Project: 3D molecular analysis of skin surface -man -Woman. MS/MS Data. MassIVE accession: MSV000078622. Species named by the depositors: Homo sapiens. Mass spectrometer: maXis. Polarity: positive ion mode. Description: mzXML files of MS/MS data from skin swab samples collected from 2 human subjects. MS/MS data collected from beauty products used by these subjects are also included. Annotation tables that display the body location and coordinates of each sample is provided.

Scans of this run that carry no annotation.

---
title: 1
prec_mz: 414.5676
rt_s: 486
masses: [395.368, 366.405, 396.418, 397.423, 240.180, 224.253, 278.908, 146.123, 378.749, 106.936, 255.212, 395.321, 293.273, 202.164, 394.396, 348.191, 187.076, 215.182, 306.071, 412.210, 226.958, 394.803]
heights: [1000, 647, 610, 610, 419, 412, 404, 397, 368, 360, 346, 338, 331, 309, 309, 294, 287, 287, 287, 287, 279, 279]

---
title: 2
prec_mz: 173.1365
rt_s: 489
masses: [89.071, 158.115, 96.087, 133.075, 105.015, 113.939]
heights: [1000, 922, 843, 804, 745, 608]

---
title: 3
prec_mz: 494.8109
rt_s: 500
masses: [362.932, 274.958, 493.115, 265.078, 493.217, 270.971, 359.995, 492.324, 492.439, 377.198, 226.948, 173.078, 353.333, 449.869, 492.859, 353.303, 460.344, 491.676, 249.736]
heights: [1000, 676, 648, 620, 620, 606, 606, 606, 606, 592, 578, 564, 564, 549, 521, 507, 493, 493, 479]

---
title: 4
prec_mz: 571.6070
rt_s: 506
masses: [569.321, 568.388, 157.200, 569.847, 329.240, 527.972, 109.105, 267.279, 153.000, 494.393, 532.150, 569.467, 136.108, 463.071, 183.210, 569.405, 309.918, 532.467, 425.316, 566.054, 559.597, 500.338]
heights: [1000, 923, 756, 744, 693, 667, 641, 590, 577, 564, 551, 539, 513, 513, 474, 474, 410, 410, 372, 359, 346, 333]

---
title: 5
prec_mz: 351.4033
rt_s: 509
masses: [331.300, 313.292, 295.283, 349.180, 298.956, 111.064, 167.180, 315.742, 139.147, 267.091, 285.264, 349.308, 113.078, 276.752, 275.242, 331.345, 147.083, 266.171, 185.136, 195.182, 125.132, 304.267]
heights: [1000, 623, 391, 258, 150, 122, 117, 112, 110, 110, 108, 105, 103, 101, 98, 96, 94, 94, 91, 89, 87, 87]

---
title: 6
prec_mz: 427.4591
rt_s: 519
masses: [226.952, 381.426, 230.037, 380.436, 389.351, 294.945, 409.380, 425.333, 231.173, 311.827, 193.034, 312.847, 365.098, 156.008, 319.299]
heights: [1000, 944, 906, 887, 868, 812, 774, 698, 680, 642, 604, 566, 510, 434, 113]

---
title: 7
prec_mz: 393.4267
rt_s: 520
masses: [149.022, 167.037, 279.161, 380.917, 113.134, 119.089, 239.170, 373.448, 141.111, 159.123, 348.399, 139.948, 79.899, 132.988, 143.087, 293.124, 145.100, 219.208, 306.820, 150.025, 277.876, 193.196]
heights: [1000, 454, 423, 304, 284, 278, 278, 263, 253, 253, 253, 247, 242, 242, 242, 237, 227, 227, 222, 216, 216, 211]

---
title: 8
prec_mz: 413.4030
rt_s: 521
masses: [411.345, 406.744, 230.853, 396.365, 240.221, 319.861, 165.973, 342.200, 404.748, 407.097, 251.207, 411.222, 199.158, 339.815, 157.815, 395.371, 119.095, 138.135, 159.122, 411.880, 251.788, 273.220]
heights: [1000, 37, 37, 34, 31, 28, 28, 28, 28, 28, 27, 26, 25, 25, 24, 24, 24, 24, 24, 24, 23, 23]

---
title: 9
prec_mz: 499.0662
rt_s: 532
masses: [226.951, 362.922, 496.821, 268.804, 466.379, 364.885, 185.111, 481.185, 451.373, 320.860, 496.337, 158.964, 310.837, 184.890, 497.251, 294.962, 428.721, 167.067, 496.308, 497.309, 497.383, 204.087]
heights: [1000, 585, 404, 280, 275, 254, 244, 244, 238, 233, 233, 202, 192, 187, 187, 181, 181, 171, 171, 171, 150, 140]

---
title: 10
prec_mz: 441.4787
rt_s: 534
masses: [135.002, 94.892, 203.178, 149.813, 129.992, 216.902, 439.339, 371.290, 306.901, 439.215, 439.282]
heights: [1000, 833, 833, 812, 791, 750, 750, 666, 563, 542, 479]

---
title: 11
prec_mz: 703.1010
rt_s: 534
masses: [226.952, 566.889, 701.394, 701.507, 655.913, 699.403, 699.542, 699.860, 226.997, 430.922, 440.517, 661.115, 454.112, 667.859, 699.484, 688.689, 425.349, 206.802, 343.131, 700.524, 158.964, 243.944]
heights: [1000, 377, 351, 303, 299, 286, 260, 242, 238, 216, 203, 203, 195, 195, 195, 190, 186, 182, 182, 182, 177, 173]

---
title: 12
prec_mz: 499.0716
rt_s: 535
masses: [226.953, 362.931, 441.281, 386.854, 497.455, 479.258, 497.212, 497.318, 425.325, 477.417, 227.954, 319.032, 320.865, 171.061, 475.420, 294.942, 365.201, 430.118, 228.958, 388.852, 497.347, 402.781]
heights: [1000, 326, 247, 221, 221, 216, 216, 216, 211, 200, 195, 195, 184, 179, 179, 168, 168, 168, 163, 147, 147, 132]
